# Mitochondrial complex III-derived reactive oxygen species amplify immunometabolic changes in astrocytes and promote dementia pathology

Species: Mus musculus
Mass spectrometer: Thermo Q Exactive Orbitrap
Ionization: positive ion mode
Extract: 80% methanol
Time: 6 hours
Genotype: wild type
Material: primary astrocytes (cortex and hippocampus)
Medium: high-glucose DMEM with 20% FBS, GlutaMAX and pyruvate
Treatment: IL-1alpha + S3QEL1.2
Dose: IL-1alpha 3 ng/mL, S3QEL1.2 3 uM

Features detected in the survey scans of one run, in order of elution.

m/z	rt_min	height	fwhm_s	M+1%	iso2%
112.087	0.05	2.5e5	12	-	-
87.092	0.05	2.1e5	5	-	-
140.082	0.05	1.8e5	12	-	-
122.071	0.05	1.5e5	12	-	-
101.107	0.05	1.5e5	5	-	-
110.071	0.05	7.6e4	12	-	-
130.097	0.05	6.6e4	11	-	-
99.092	0.05	5.7e4	7	-	-
148.087	0.05	4.8e4	14	-	-
127.123	0.05	3.6e4	7	-	-
99.055	0.08	1.4e5	16	-	-
125.082	0.08	1.4e5	15	-	-
115.087	0.08	1.3e5	11	-	-
113.071	0.08	1.1e5	12	-	-
116.082	0.08	5.6e4	12	-	-
84.056	0.08	3.1e4	14	-	-
137.082	0.17	1.4e5	15	-	-
322.910	0.44	3.2e4	88	-	-
376.897	0.83	3.9e4	89	-	-
118.082	1.08	3.1e4	77	-	-
126.055	1.31	4.3e5	266	-	-
292.035	1.35	3.3e4	63	-	-
96.922	1.38	4.5e4	90	-	-
80.948	1.40	1.6e5	96	-	-
128.953	1.54	1.4e5	64	-	-
199.119	1.58	8.4e4	86	-	-
159.076	1.63	1.0e5	86	-	-
569.363	1.69	1.5e5	7	-	-
569.384	1.69	1.0e5	5	-	-
864.573	1.69	8.8e4	6	63	-
90.065	1.69	8.6e4	4	-	-
387.289	1.69	8.3e4	6	-	-
886.556	1.69	7.5e4	9	-	-
339.289	1.69	7.2e4	12	-	-
385.273	1.69	6.2e4	6	-	-
84.058	1.69	5.6e4	12	-	-
183.061	1.69	3.4e4	44	-	-
660.555	1.71	2.5e5	10	53	-
674.461	1.71	2.4e5	8	44	-
475.297	1.71	1.5e5	12	-	-
361.273	1.71	1.3e5	7	-	-
518.368	1.71	1.2e5	4	-	-
862.557	1.71	1.1e5	11	43	-
708.510	1.71	1.1e5	5	-	-
538.519	1.71	1.0e5	11	-	-
684.202	1.71	1.0e5	7	-	-
167.034	1.71	8.9e4	5	-	-
951.635	1.71	8.7e4	4	-	-
634.540	1.71	8.6e4	6	-	-
604.496	1.71	6.4e4	6	-	-
658.540	1.71	6.4e4	5	-	-
889.574	1.71	6.3e4	9	-	-
492.323	1.73	3.8e5	10	28	-
449.337	1.73	3.2e5	12	-	-
279.159	1.73	3.1e5	10	-	-
662.571	1.73	2.8e5	12	52	-
934.638	1.73	2.3e5	9	51	-
534.407	1.73	1.6e5	6	-	-
115.123	1.73	1.4e5	42	-	-
464.373	1.73	1.3e5	6	-	-
860.543	1.73	1.2e5	7	-	-
560.116	1.73	1.0e5	15	-	-
885.617	1.73	9.3e4	12	-	-
526.431	1.73	9.0e4	13	-	-
950.633	1.73	7.7e4	6	-	-
822.598	1.75	3.8e5	13	53	-
818.604	1.75	3.6e5	13	55	-
87.062	1.75	3.2e5	6	-	-
654.331	1.75	3.0e5	11	57	-
790.571	1.75	2.8e5	14	55	-
824.613	1.75	2.1e5	14	-	-
436.342	1.75	2.1e5	12	41	-
413.266	1.75	1.6e5	12	28	-
87.061	1.75	1.3e5	15	-	-
762.505	1.75	1.1e5	7	-	-
880.584	1.75	1.1e5	10	-	-
87.510	1.75	1.1e5	6	-	-
81.169	1.75	7.0e4	6	-	-
92.507	1.75	5.5e4	7	-	-
429.240	1.75	5.1e4	10	-	-
591.403	1.75	3.7e4	8	-	-
89.953	1.77	3.5e5	13	-	-
778.536	1.77	3.5e5	11	-	-
860.613	1.77	3.4e5	12	53	-
820.583	1.77	2.7e5	14	58	-
854.568	1.77	2.2e5	12	67	-
816.586	1.77	1.8e5	11	-	-
450.340	1.77	1.7e5	8	-	-
764.556	1.77	1.6e5	12	-	-
125.015	1.77	1.5e5	11	-	-
818.567	1.77	1.5e5	8	-	-
522.129	1.77	1.3e5	17	-	-
84.283	1.77	1.3e5	12	-	-
92.732	1.77	1.2e5	8	-	-
121.028	1.77	1.1e5	8	-	-
695.357	1.77	9.6e4	13	-	-
742.570	1.77	9.1e4	13	-	-
156.161	1.77	7.0e4	15	-	-
83.392	1.77	6.0e4	12	-	-
758.220	1.77	5.8e4	11	-	-
454.292	1.77	5.8e4	8	-	-
802.536	1.77	5.7e4	8	-	-
192.864	1.77	5.3e4	9	-	-
408.368	1.77	5.2e4	7	-	-
87.286	1.77	4.8e4	11	-	-
570.457	1.77	4.5e4	7	-	-
92.843	1.77	4.0e4	6	-	-
93.067	1.77	3.9e4	7	-	-
88.288	1.77	3.3e4	6	-	-
746.604	1.79	4.7e5	15	53	-
90.065	1.79	4.5e5	12	-	-
775.602	1.79	3.9e5	15	29	-
820.618	1.79	3.5e5	10	48	-
718.573	1.79	3.5e5	17	44	-
742.535	1.79	3.4e5	13	47	-
84.284	1.79	3.1e5	13	-	-
89.840	1.79	2.8e5	8	-	-
716.557	1.79	2.5e5	14	-	-
84.618	1.79	2.5e5	14	-	-
81.392	1.79	2.5e5	14	-	-
87.399	1.79	2.5e5	13	-	-
862.629	1.79	2.5e5	8	37	-
90.177	1.79	2.2e5	13	-	-
89.617	1.79	2.1e5	12	-	-
882.598	1.79	1.9e5	11	62	-
884.613	1.79	1.8e5	11	-	-
78.503	1.79	1.4e5	6	-	-
86.727	1.79	1.4e5	8	-	-
87.175	1.79	1.3e5	8	-	-
740.555	1.79	1.3e5	14	48	-
84.731	1.79	1.3e5	9	-	-
864.644	1.79	1.3e5	7	-	-
89.729	1.79	1.2e5	10	-	-
738.506	1.79	1.2e5	13	39	-
399.250	1.79	1.2e5	8	-	-
702.506	1.79	1.1e5	13	-	-
81.729	1.79	1.1e5	8	-	-
694.536	1.79	1.1e5	11	-	-
92.956	1.79	1.0e5	6	-	-
87.397	1.79	9.2e4	12	-	-
693.525	1.79	9.1e4	8	-	-
85.393	1.79	8.3e4	11	-	-
729.559	1.79	7.4e4	15	73	-
90.175	1.79	7.1e4	14	-	-
87.622	1.79	6.3e4	5	-	-
191.053	1.79	6.3e4	11	-	-
679.510	1.79	6.1e4	14	-	-
87.173	1.79	5.9e4	11	-	-
127.011	1.79	4.5e4	14	-	-
196.008	1.79	4.3e4	8	-	-
512.415	1.79	4.3e4	15	-	-
190.271	1.79	4.0e4	8	-	-
196.004	1.79	3.9e4	6	-	-
744.589	1.81	3.6e5	13	52	-
544.143	1.81	3.5e5	32	-	-
86.949	1.81	2.9e5	13	-	-
526.153	1.81	2.8e5	14	46	-
81.505	1.81	2.5e5	14	-	-
876.558	1.81	1.7e5	13	-	-
822.635	1.81	1.6e5	15	80	-
89.951	1.81	1.3e5	11	-	-
828.550	1.81	1.3e5	7	32	-
763.508	1.81	1.1e5	8	-	-
886.628	1.81	1.0e5	15	-	-
482.405	1.81	9.8e4	11	-	-
89.616	1.81	9.1e4	12	-	-
81.504	1.81	8.6e4	15	-	-
85.173	1.81	4.0e4	8	-	-
160.517	1.81	3.7e4	7	-	-
398.153	1.83	4.5e5	18	27	-
902.574	1.83	3.5e5	14	55	-
81.617	1.83	2.9e5	14	-	-
567.218	1.83	2.3e5	18	47	51
760.512	1.83	2.2e5	12	-	-
184.073	1.83	2.2e5	17	-	-
779.540	1.83	1.9e5	12	-	-
716.521	1.83	1.9e5	14	57	-
720.586	1.83	1.6e5	7	32	-
433.241	1.83	1.5e5	17	-	-
326.305	1.83	1.4e5	14	-	-
815.631	1.83	1.4e5	17	-	-
825.617	1.83	1.3e5	9	-	-
738.540	1.83	1.1e5	7	64	-
81.616	1.83	1.1e5	13	-	-
156.164	1.83	1.0e5	14	-	-
703.510	1.83	9.3e4	9	-	-
78.614	1.83	5.1e4	8	-	-
140.011	1.83	4.8e4	7	-	-
424.362	1.83	4.6e4	11	-	-
90.289	1.83	3.9e4	11	-	-
186.592	1.83	3.8e4	9	-	-
840.573	1.85	4.3e5	17	56	-
415.211	1.85	4.2e5	15	31	-
748.579	1.85	3.2e5	15	34	-
627.534	1.85	2.7e5	19	59	-
678.506	1.85	2.3e5	14	-	-
692.521	1.85	2.0e5	11	-	-
438.379	1.85	1.6e5	12	-	-
800.613	1.85	1.3e5	15	-	-
625.518	1.85	1.3e5	17	-	-
887.562	1.85	1.1e5	21	-	-
717.560	1.85	1.1e5	9	-	-
760.525	1.85	1.0e5	8	-	-
757.620	1.85	1.0e5	17	-	-
470.166	1.85	1.0e5	11	-	-
329.153	1.85	8.2e4	5	-	-
87.622	1.85	8.2e4	6	-	-
473.264	1.87	3.4e5	18	28	-
811.666	1.87	2.4e5	11	46	-
545.146	1.87	1.3e5	18	-	-
728.556	1.87	1.3e5	13	-	-
877.560	1.87	1.1e5	13	-	-
810.524	1.87	1.0e5	17	-	-
888.569	1.87	1.0e5	16	-	-
86.727	1.87	9.1e4	5	-	-
394.352	1.87	8.9e4	15	-	-
448.363	1.87	7.5e4	8	-	-
765.558	1.87	7.0e4	13	-	-
137.071	1.87	4.0e4	13	-	-
729.589	1.89	4.7e5	14	47	-
813.681	1.89	4.5e5	18	55	20
397.258	1.89	4.3e5	15	22	-
432.238	1.89	3.8e5	15	-	-
486.345	1.89	3.6e5	13	26	-
566.302	1.89	2.0e5	13	-	-
387.192	1.89	1.7e5	17	-	-
445.246	1.89	1.1e5	12	-	-
690.505	1.89	9.9e4	11	-	-
722.559	1.89	9.0e4	17	-	-
350.326	1.89	6.2e4	14	-	-
689.558	1.91	3.1e5	15	34	-
356.261	1.91	2.8e5	15	-	-
78.174	1.91	1.6e5	15	-	-
601.203	1.91	1.5e5	17	-	-
762.528	1.91	1.3e5	15	-	-
818.637	1.91	1.3e5	31	-	-
371.351	1.91	1.2e5	11	-	-
772.523	1.91	1.0e5	20	-	-
599.503	1.91	8.2e4	14	-	-
78.285	1.91	7.2e4	12	-	-
799.667	1.91	5.5e4	9	-	-
341.195	1.93	4.8e5	17	23	-
675.542	1.93	3.2e5	17	35	-
267.122	1.93	2.8e5	17	-	-
285.133	1.93	2.3e5	14	-	-
384.295	1.93	1.8e5	13	-	-
785.649	1.93	1.4e5	18	-	-
717.589	1.93	1.4e5	14	-	-
258.242	1.93	1.1e5	13	-	-
442.337	1.93	1.1e5	11	-	-
784.513	1.93	7.3e4	24	-	-
798.537	1.93	6.7e4	22	-	-
840.619	1.93	6.7e4	14	-	-
603.201	1.93	5.4e4	8	-	-
330.245	1.95	4.0e5	15	26	-
323.185	1.95	1.2e5	11	-	-
230.175	1.95	9.8e4	13	-	-
725.557	1.95	9.6e4	29	-	-
673.527	1.95	6.2e4	6	-	-
87.622	1.95	5.9e4	5	-	-
413.253	1.95	5.6e4	8	-	-
215.157	1.95	4.8e4	83	-	-
228.196	1.95	4.8e4	23	-	-
486.161	1.97	4.4e5	19	32	32
309.159	1.97	3.2e5	12	23	-
288.253	1.97	2.0e5	18	-	-
546.139	1.97	1.3e5	26	-	-
213.148	1.97	1.0e5	7	-	-
269.099	1.97	7.9e4	14	-	-
367.212	1.97	7.7e4	8	-	-
819.640	1.97	6.7e4	26	-	-
358.277	1.97	6.5e4	15	-	-
228.232	1.97	5.9e4	32	-	-
78.172	1.97	5.3e4	18	-	-
344.261	1.97	5.3e4	11	-	-
140.107	1.97	5.1e4	45	-	-
185.165	1.97	5.1e4	76	-	-
442.135	1.99	1.7e5	20	-	-
759.634	1.99	1.3e5	23	-	-
536.407	1.99	7.3e4	20	-	-
446.274	1.99	4.1e4	6	-	-
309.227	2.01	2.3e5	12	19	-
199.180	2.01	1.7e5	29	-	-
159.157	2.01	1.5e5	28	-	-
172.169	2.01	1.3e5	12	-	-
316.230	2.01	6.1e4	12	-	-
195.138	2.01	5.6e4	13	-	-
740.462	2.01	5.4e4	14	-	-
326.253	2.03	1.7e5	12	-	-
760.640	2.03	1.2e5	11	-	-
207.159	2.03	9.7e4	14	-	-
538.386	2.03	8.5e4	18	-	-
358.222	2.03	7.1e4	19	-	-
313.237	2.03	7.1e4	12	-	-
466.175	2.03	6.7e4	12	-	-
763.532	2.03	6.7e4	13	-	-
419.240	2.03	5.6e4	17	-	-
151.096	2.03	5.5e4	8	-	-
138.055	2.03	5.1e4	87	-	-
359.164	2.03	4.7e4	8	-	-
211.133	2.03	4.6e4	11	-	-
100.039	2.03	4.6e4	8	-	-
224.185	2.03	4.3e4	7	-	-
444.131	2.03	4.3e4	12	-	-
379.248	2.05	1.1e5	14	-	-
170.129	2.05	9.6e4	30	-	-
787.663	2.05	7.7e4	31	-	-
297.084	2.05	7.6e4	10	-	-
218.154	2.05	6.9e4	16	-	-
357.235	2.05	6.8e4	18	-	-
139.050	2.05	4.3e4	10	-	-
428.374	2.07	4.2e5	22	30	-
696.437	2.07	1.3e5	17	42	-
550.122	2.07	1.3e5	20	36	45
330.263	2.07	1.1e5	12	-	-
285.094	2.07	9.0e4	14	-	-
454.389	2.07	8.1e4	22	-	-
548.372	2.07	7.7e4	16	-	-
332.069	2.07	7.4e4	8	-	-
452.373	2.07	5.6e4	10	-	-
401.262	2.07	5.2e4	16	-	-
474.357	2.07	4.9e4	14	-	-
574.384	2.07	4.7e4	21	-	-
180.102	2.07	4.3e4	8	-	-
251.185	2.09	4.1e5	11	-	-
652.410	2.09	2.4e5	16	39	-
550.386	2.09	1.7e5	23	30	-
530.287	2.09	8.1e4	17	-	-
89.060	2.09	5.6e4	113	-	-
506.360	2.11	2.5e5	22	31	-
450.358	2.11	1.1e5	21	35	-
143.118	2.11	7.4e4	16	-	-
552.402	2.11	5.3e4	24	-	-
440.373	2.11	5.1e4	12	-	-
115.075	2.11	4.3e4	10	-	-
124.059	2.11	4.0e4	5	-	-
131.081	2.11	3.9e4	65	-	-
141.066	2.11	3.8e4	71	-	-
608.384	2.13	3.8e5	16	30	-
570.355	2.13	2.9e5	22	35	-
572.370	2.13	2.8e5	23	39	-
446.326	2.13	1.6e5	18	34	-
295.226	2.13	5.1e4	14	-	-
191.128	2.13	4.1e4	6	-	-
508.376	2.15	3.9e5	24	34	-
568.339	2.15	2.2e5	23	36	-
434.339	2.15	1.9e5	21	-	-
288.289	2.15	1.8e5	24	-	-
414.357	2.15	1.2e5	24	-	-
318.300	2.15	7.9e4	16	-	-
536.371	2.15	7.1e4	22	-	-
125.107	2.15	5.4e4	66	-	-
267.195	2.15	4.5e4	7	-	-
285.206	2.15	4.4e4	10	-	-
560.310	2.15	4.0e4	17	-	-
424.342	2.17	3.3e5	21	30	-
494.360	2.17	2.3e5	23	30	-
530.323	2.17	1.4e5	22	25	-
422.326	2.17	9.8e4	22	-	-
237.169	2.17	5.5e4	6	-	-
260.167	2.17	5.2e4	10	-	-
315.253	2.17	4.7e4	11	-	-
582.423	2.17	4.0e4	7	-	-
528.309	2.19	1.0e5	21	45	-
216.196	2.19	1.0e5	13	-	-
436.355	2.19	7.6e4	22	-	-
566.321	2.19	6.7e4	18	-	-
190.107	2.19	3.3e4	11	-	-
332.331	2.21	4.6e5	26	26	-
396.310	2.21	2.4e5	18	26	-
246.152	2.21	1.5e5	12	-	-
412.342	2.21	1.5e5	23	31	-
297.242	2.21	6.4e4	27	-	-
435.342	2.21	5.0e4	22	-	-
387.329	2.21	4.8e4	14	-	-
580.408	2.21	3.8e4	10	-	-
274.274	2.23	3.3e5	20	19	-
510.355	2.23	3.2e5	23	30	-
554.392	2.23	7.8e4	23	-	-
753.447	2.23	6.7e4	17	-	-
210.170	2.23	6.6e4	10	-	-
464.337	2.23	5.3e4	20	-	-
302.232	2.23	5.1e4	17	-	-
504.307	2.23	4.8e4	17	-	-
466.329	2.25	3.1e5	25	26	-
508.339	2.25	2.5e5	22	31	-
464.313	2.25	2.2e5	22	29	-
526.292	2.25	1.7e5	20	32	-
218.129	2.25	1.3e5	12	-	-
534.295	2.25	8.7e4	21	-	-
290.269	2.25	6.0e4	19	-	-
501.335	2.25	5.2e4	18	-	-
466.352	2.25	4.6e4	21	-	-
116.107	2.25	3.6e4	10	-	-
342.227	2.25	3.4e4	7	-	-
443.118	2.27	4.2e5	21	24	36
388.254	2.27	4.2e5	11	21	-
193.143	2.27	2.5e5	11	-	-
369.079	2.27	2.0e5	11	25	-
503.296	2.27	1.2e5	21	-	-
